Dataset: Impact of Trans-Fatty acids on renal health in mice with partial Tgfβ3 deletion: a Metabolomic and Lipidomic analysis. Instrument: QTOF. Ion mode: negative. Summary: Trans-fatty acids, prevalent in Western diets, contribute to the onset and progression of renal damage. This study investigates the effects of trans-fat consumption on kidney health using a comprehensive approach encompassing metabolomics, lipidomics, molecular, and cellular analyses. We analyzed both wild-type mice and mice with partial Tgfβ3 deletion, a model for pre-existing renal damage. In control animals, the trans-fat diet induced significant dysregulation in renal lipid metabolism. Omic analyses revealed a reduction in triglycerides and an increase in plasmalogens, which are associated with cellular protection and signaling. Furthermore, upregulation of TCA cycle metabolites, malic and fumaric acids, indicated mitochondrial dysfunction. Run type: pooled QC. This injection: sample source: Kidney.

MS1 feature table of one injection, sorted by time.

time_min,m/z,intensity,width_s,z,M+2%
2.79,152.979,2.3e3,465,-,-
2.79,367.231,1.5e3,24,-,-
2.79,752.435,1.3e3,20,1,-
2.81,460.284,3.5e3,11,1,-
2.82,221.973,1.1e3,53,-,-
2.84,299.025,9.7e2,86,-,-
2.86,546.192,2.1e3,16,1,-
2.86,447.274,1.4e3,14,-,-
2.86,592.318,1.4e3,13,1,-
2.86,517.239,1.1e3,13,-,-
2.87,255.942,1.0e3,31,-,-
2.87,301.932,1.0e3,111,-,-
2.89,594.341,2.9e3,11,1,15
2.89,391.225,2.7e3,12,1,-
2.89,469.239,1.7e3,17,-,-
2.91,666.365,1.7e3,10,1,-
2.91,488.163,1.4e3,6,-,-
2.91,620.357,1.3e3,17,1,-
2.91,512.163,1.2e3,7,-,-
2.91,423.273,1.0e3,5,-,-
2.92,522.192,3.5e3,7,1,-
2.92,528.309,2.4e3,9,1,-
2.92,493.239,1.2e3,8,-,-
2.92,193.030,1.2e3,88,-,-
2.94,576.330,1.2e3,13,-,-
2.96,546.282,2.8e3,13,-,-
2.96,578.218,2.0e3,11,1,-
2.96,664.383,1.9e3,20,-,-
2.96,650.369,1.5e3,11,1,-
2.96,682.392,1.2e3,15,-,-
2.97,696.409,1.4e3,12,-,-
2.97,623.216,1.3e3,13,-,-
2.97,616.362,9.7e2,16,-,-
2.99,257.006,9.7e2,26,-,-
3.01,271.228,2.4e3,19,1,-
3.01,698.425,1.7e3,12,1,-
3.02,353.208,1.9e3,8,-,-
3.02,363.177,1.2e3,10,-,-
3.02,262.913,1.1e3,86,-,-
3.04,666.395,2.2e3,19,1,-
